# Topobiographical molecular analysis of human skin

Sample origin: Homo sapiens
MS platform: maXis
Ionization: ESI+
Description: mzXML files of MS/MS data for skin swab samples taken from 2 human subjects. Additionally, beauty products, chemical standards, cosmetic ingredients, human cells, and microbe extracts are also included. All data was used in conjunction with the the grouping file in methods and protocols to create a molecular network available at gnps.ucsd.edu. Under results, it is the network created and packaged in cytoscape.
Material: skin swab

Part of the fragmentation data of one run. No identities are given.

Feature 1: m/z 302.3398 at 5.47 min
mass, norm. int. (%)
105.021, 12
111.112, 10
113.104, 10
209.118, 10
255.160, 10
266.295, 14
284.293, 100
285.273, 14
285.298, 38
286.301, 16

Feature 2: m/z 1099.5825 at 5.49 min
mass, norm. int. (%)
143.081, 61
299.179, 55
417.241, 69
478.266, 45
679.310, 62
799.360, 54
859.381, 69
919.392, 55
1095.503, 100
1096.501, 82

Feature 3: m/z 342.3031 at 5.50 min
mass, norm. int. (%)
95.086, 7
105.033, 42
128.061, 8
163.075, 100
164.078, 17
219.207, 9
261.227, 7
287.198, 7
290.256, 8
323.121, 17

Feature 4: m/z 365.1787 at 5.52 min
mass, norm. int. (%)
125.093, 29
155.066, 29
191.138, 30
209.116, 30
243.026, 30
243.098, 29
266.219, 38
287.114, 30
287.201, 30
341.127, 100

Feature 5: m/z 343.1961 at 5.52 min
mass, norm. int. (%)
105.033, 50
105.072, 7
109.105, 9
110.976, 7
163.075, 100
164.081, 17
193.123, 9
211.133, 7
291.193, 15
341.129, 10

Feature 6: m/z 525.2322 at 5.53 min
mass, norm. int. (%)
143.104, 75
147.114, 100
149.059, 75
193.157, 77
337.101, 90
401.850, 58
471.351, 81
505.359, 71
507.360, 73
523.331, 81

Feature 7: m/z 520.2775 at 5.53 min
mass, norm. int. (%)
105.032, 26
147.094, 8
149.059, 100
163.074, 16
193.084, 27
209.155, 14
293.101, 51
294.104, 15
337.127, 14
338.130, 10

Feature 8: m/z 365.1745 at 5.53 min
mass, norm. int. (%)
134.096, 26
136.113, 22
209.116, 27
282.146, 21
305.109, 29
341.129, 30
348.256, 100
350.230, 20
359.140, 26
363.162, 30

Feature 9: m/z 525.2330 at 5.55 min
mass, norm. int. (%)
98.068, 46
183.101, 46
189.985, 48
195.097, 46
221.153, 65
265.185, 50
337.117, 48
522.410, 48
523.324, 100
523.719, 48

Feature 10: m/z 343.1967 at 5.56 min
mass, norm. int. (%)
105.033, 40
133.087, 8
149.098, 9
163.076, 100
164.081, 13
193.119, 15
261.221, 8
293.220, 9
341.131, 9
341.193, 8

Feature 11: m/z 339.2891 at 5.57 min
mass, norm. int. (%)
109.101, 5
337.103, 100
337.233, 9

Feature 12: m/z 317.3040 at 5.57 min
mass, norm. int. (%)
105.034, 39
123.115, 10
149.060, 100
150.064, 32
155.105, 13
183.139, 11
191.143, 13
245.228, 10
263.236, 12
300.262, 13

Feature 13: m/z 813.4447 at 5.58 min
mass, norm. int. (%)
91.052, 49
128.066, 54
142.087, 42
145.104, 59
155.084, 59
167.083, 78
181.101, 53
195.111, 43
251.174, 100
431.234, 42

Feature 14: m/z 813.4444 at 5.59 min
mass, norm. int. (%)
119.086, 42
145.099, 61
146.106, 44
179.080, 60
181.100, 100
251.181, 78
253.189, 55
311.200, 65
633.300, 44
733.327, 56

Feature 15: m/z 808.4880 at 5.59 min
mass, norm. int. (%)
129.069, 23
155.083, 31
251.180, 60
311.202, 26
371.221, 23
431.238, 28
491.265, 26
671.327, 33
731.349, 100
732.345, 36

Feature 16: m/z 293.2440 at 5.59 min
mass, norm. int. (%)
95.090, 47
147.075, 31
147.114, 42
152.121, 36
223.133, 100
225.139, 43
235.130, 33
247.163, 34
275.195, 88
277.219, 77

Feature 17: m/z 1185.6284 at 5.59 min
mass, norm. int. (%)
503.290, 60
563.287, 49
705.340, 53
825.365, 48
885.376, 100
886.392, 72
945.411, 68
1005.430, 59
1065.446, 53
1066.441, 49

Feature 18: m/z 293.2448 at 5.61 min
mass, norm. int. (%)
107.084, 14
151.111, 100
152.114, 18
177.127, 14
191.143, 15
247.211, 15
257.190, 13
275.198, 32
277.216, 22
291.191, 23

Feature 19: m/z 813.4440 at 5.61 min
mass, norm. int. (%)
117.071, 95
129.070, 73
143.084, 56
181.103, 81
203.107, 56
209.133, 63
227.124, 56
251.181, 100
573.266, 57
733.361, 71

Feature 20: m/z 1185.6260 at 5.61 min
mass, norm. int. (%)
128.061, 56
129.072, 53
825.358, 53
885.388, 69
945.398, 56
1005.431, 65
1006.451, 69
1065.458, 100
1066.445, 59
1125.470, 87

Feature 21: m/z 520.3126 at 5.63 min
mass, norm. int. (%)
105.033, 24
117.092, 53
143.106, 15
163.075, 100
221.117, 31
265.107, 19
342.691, 14
369.133, 18
503.226, 14
518.306, 18

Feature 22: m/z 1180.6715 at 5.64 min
mass, norm. int. (%)
179.085, 69
195.120, 47
247.141, 71
383.231, 53
563.300, 51
825.373, 84
885.379, 65
945.414, 100
1005.439, 93
1066.467, 71

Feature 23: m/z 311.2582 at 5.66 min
mass, norm. int. (%)
149.063, 16
149.132, 11
171.099, 10
211.130, 10
247.206, 9
275.198, 16
276.202, 10
293.211, 100
294.215, 28
295.218, 10

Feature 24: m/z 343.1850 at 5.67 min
mass, norm. int. (%)
79.996, 7
104.873, 7
105.033, 56
119.053, 7
149.058, 16
163.076, 100
164.081, 12
244.140, 8
323.096, 7
328.322, 20

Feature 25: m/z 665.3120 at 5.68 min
mass, norm. int. (%)
216.111, 9
337.108, 29
338.110, 18
351.121, 100
352.122, 33
367.274, 11
370.267, 10
377.240, 10
416.062, 11
460.228, 10

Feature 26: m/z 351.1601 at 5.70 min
mass, norm. int. (%)
115.110, 34
135.115, 28
151.095, 27
173.154, 100
179.114, 27
192.010, 26
203.135, 31
307.247, 31
345.188, 29
349.201, 76

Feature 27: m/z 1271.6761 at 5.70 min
mass, norm. int. (%)
245.139, 41
589.312, 43
1031.451, 66
1091.455, 71
1151.493, 43
1152.498, 100
1211.517, 44
1212.524, 63
1213.514, 42
1267.609, 43

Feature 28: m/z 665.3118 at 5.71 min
mass, norm. int. (%)
206.099, 5
228.775, 5
235.141, 6
333.239, 5
337.105, 72
338.112, 9
351.119, 100
352.125, 22
353.125, 7
383.214, 5

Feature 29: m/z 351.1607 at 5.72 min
mass, norm. int. (%)
109.070, 21
115.111, 28
173.151, 100
174.155, 33
290.147, 24
307.243, 25
327.162, 31
335.243, 27
348.750, 23
349.193, 47

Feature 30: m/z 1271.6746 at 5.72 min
mass, norm. int. (%)
529.294, 44
791.376, 42
971.428, 53
1031.440, 92
1091.472, 90
1151.488, 74
1152.492, 67
1211.504, 100
1212.507, 68
1267.579, 51

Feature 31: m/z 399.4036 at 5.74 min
mass, norm. int. (%)
296.295, 100
297.298, 23

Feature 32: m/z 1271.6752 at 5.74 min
mass, norm. int. (%)
971.422, 37
972.422, 37
1031.451, 50
1091.464, 59
1092.472, 64
1151.486, 100
1153.486, 39
1211.513, 85
1212.519, 59
1268.590, 38

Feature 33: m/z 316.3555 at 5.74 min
mass, norm. int. (%)
105.034, 21
106.036, 9
149.059, 100
150.061, 17
151.070, 9
209.006, 6
243.222, 7
274.102, 7
298.310, 28
299.311, 9

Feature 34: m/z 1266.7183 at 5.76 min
mass, norm. int. (%)
271.145, 51
649.346, 43
852.370, 46
971.430, 45
1032.436, 100
1151.484, 71
1151.541, 64
1152.484, 50
1211.505, 50
1264.575, 48

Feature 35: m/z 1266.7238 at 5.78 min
mass, norm. int. (%)
167.083, 53
183.120, 54
221.094, 48
221.132, 65
469.269, 57
1031.437, 100
1032.455, 65
1091.468, 95
1151.502, 89
1211.502, 51

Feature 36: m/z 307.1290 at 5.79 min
mass, norm. int. (%)
153.089, 12
163.075, 53
165.089, 18
171.100, 17
179.104, 17
245.187, 19
247.201, 13
263.204, 18
291.195, 100
292.196, 15

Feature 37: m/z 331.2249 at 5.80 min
mass, norm. int. (%)
105.034, 22
149.060, 100
150.062, 14
185.092, 4
277.213, 4
280.049, 4
289.161, 6

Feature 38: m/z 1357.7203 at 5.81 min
mass, norm. int. (%)
298.168, 31
937.432, 42
997.442, 34
1117.483, 37
1179.505, 34
1237.527, 89
1238.522, 68
1297.539, 100
1298.530, 66
1354.628, 48

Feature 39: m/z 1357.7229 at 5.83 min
mass, norm. int. (%)
141.073, 44
878.405, 45
1117.476, 40
1177.506, 57
1237.530, 100
1238.541, 56
1297.556, 81
1298.546, 88
1353.609, 59
1354.605, 47

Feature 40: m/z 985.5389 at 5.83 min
mass, norm. int. (%)
143.083, 49
155.084, 49
157.099, 52
207.113, 100
247.152, 38
303.206, 40
363.234, 39
364.229, 42
505.253, 49
625.300, 42

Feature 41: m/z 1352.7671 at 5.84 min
mass, norm. int. (%)
117.071, 57
269.142, 35
271.147, 40
496.288, 39
555.318, 35
1177.493, 90
1178.514, 43
1237.541, 100
1297.539, 97
1298.543, 52

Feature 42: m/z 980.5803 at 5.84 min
mass, norm. int. (%)
131.082, 56
145.100, 48
169.101, 64
192.093, 71
195.116, 52
197.131, 48
219.120, 64
805.357, 49
903.423, 100
904.426, 62

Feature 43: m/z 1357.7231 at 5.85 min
mass, norm. int. (%)
243.116, 33
1117.469, 46
1118.470, 44
1177.521, 71
1237.525, 39
1238.529, 96
1297.549, 100
1298.553, 75
1300.536, 31
1352.594, 38

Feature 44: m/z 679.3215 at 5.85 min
mass, norm. int. (%)
263.091, 7
317.960, 6
337.104, 100
338.108, 12
361.239, 7
365.136, 88
366.138, 31
367.148, 12
496.668, 7
653.009, 7

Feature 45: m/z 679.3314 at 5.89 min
mass, norm. int. (%)
109.099, 4
337.104, 100
337.201, 6
338.108, 13
339.108, 4
365.137, 50
366.140, 17
367.143, 5

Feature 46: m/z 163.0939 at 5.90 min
mass, norm. int. (%)
105.033, 100
106.039, 8
115.051, 5
123.040, 4
142.064, 5
161.129, 5

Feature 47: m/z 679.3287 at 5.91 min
mass, norm. int. (%)
337.105, 100
338.106, 30
365.135, 75
366.140, 24
367.144, 10
441.213, 5
677.409, 5

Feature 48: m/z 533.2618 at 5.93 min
mass, norm. int. (%)
105.033, 23
160.991, 10
163.077, 13
362.128, 100
363.131, 26
399.115, 9
421.724, 9
503.138, 32
505.138, 16
531.442, 10

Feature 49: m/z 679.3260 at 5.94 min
mass, norm. int. (%)
253.212, 4
337.103, 100
338.109, 32
339.112, 5
365.136, 63
366.139, 19

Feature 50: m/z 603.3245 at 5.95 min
mass, norm. int. (%)
128.059, 9
155.078, 9
261.109, 100
262.112, 27
291.181, 9
295.224, 16
365.137, 90
366.142, 27
452.735, 9
601.374, 10

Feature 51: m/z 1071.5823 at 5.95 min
mass, norm. int. (%)
117.069, 55
129.068, 55
143.087, 66
389.251, 42
772.373, 42
831.377, 56
891.387, 51
990.464, 39
1067.503, 47
1068.506, 100

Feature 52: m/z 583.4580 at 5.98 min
mass, norm. int. (%)
133.088, 58
147.084, 62
155.100, 42
233.190, 65
277.216, 59
574.877, 97
575.377, 100
576.370, 51
580.345, 45
581.348, 57

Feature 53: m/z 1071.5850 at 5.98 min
mass, norm. int. (%)
129.070, 55
167.087, 60
449.273, 70
651.325, 73
771.352, 71
831.374, 80
891.402, 61
951.406, 100
1069.423, 62
1069.486, 58

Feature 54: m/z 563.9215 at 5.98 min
mass, norm. int. (%)
251.124, 11
337.110, 13
510.294, 11
510.795, 12
552.863, 24
553.370, 13
555.336, 19
561.378, 100
561.882, 68
562.380, 16

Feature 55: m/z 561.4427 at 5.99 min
mass, norm. int. (%)
233.189, 68
234.193, 45
293.205, 68
337.108, 48
451.229, 45
552.863, 100
553.369, 55
555.344, 48
555.851, 47
559.323, 61

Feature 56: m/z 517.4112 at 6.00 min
mass, norm. int. (%)
121.065, 67
124.076, 45
233.187, 43
452.776, 86
453.284, 38
455.246, 55
508.838, 100
509.340, 76
511.320, 58
511.837, 46

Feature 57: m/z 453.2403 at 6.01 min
mass, norm. int. (%)
121.062, 82
133.084, 88
165.089, 90
188.103, 84
233.191, 80
254.142, 92
277.217, 88
387.230, 100
389.219, 84
451.234, 78

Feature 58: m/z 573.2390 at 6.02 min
mass, norm. int. (%)
149.059, 11
150.059, 12
233.079, 18
260.142, 10
261.110, 55
262.113, 23
337.106, 100
338.106, 30
365.135, 40
366.139, 10

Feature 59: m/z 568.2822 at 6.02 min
mass, norm. int. (%)
105.033, 50
149.060, 100
150.064, 13
193.086, 40
221.020, 6
341.102, 46
342.109, 15
343.107, 8
385.126, 6
566.381, 7

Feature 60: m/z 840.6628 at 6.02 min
mass, norm. int. (%)
133.084, 55
149.098, 55
233.191, 55
234.193, 58
277.217, 66
282.129, 53
323.164, 60
438.340, 55
507.280, 70
823.546, 100
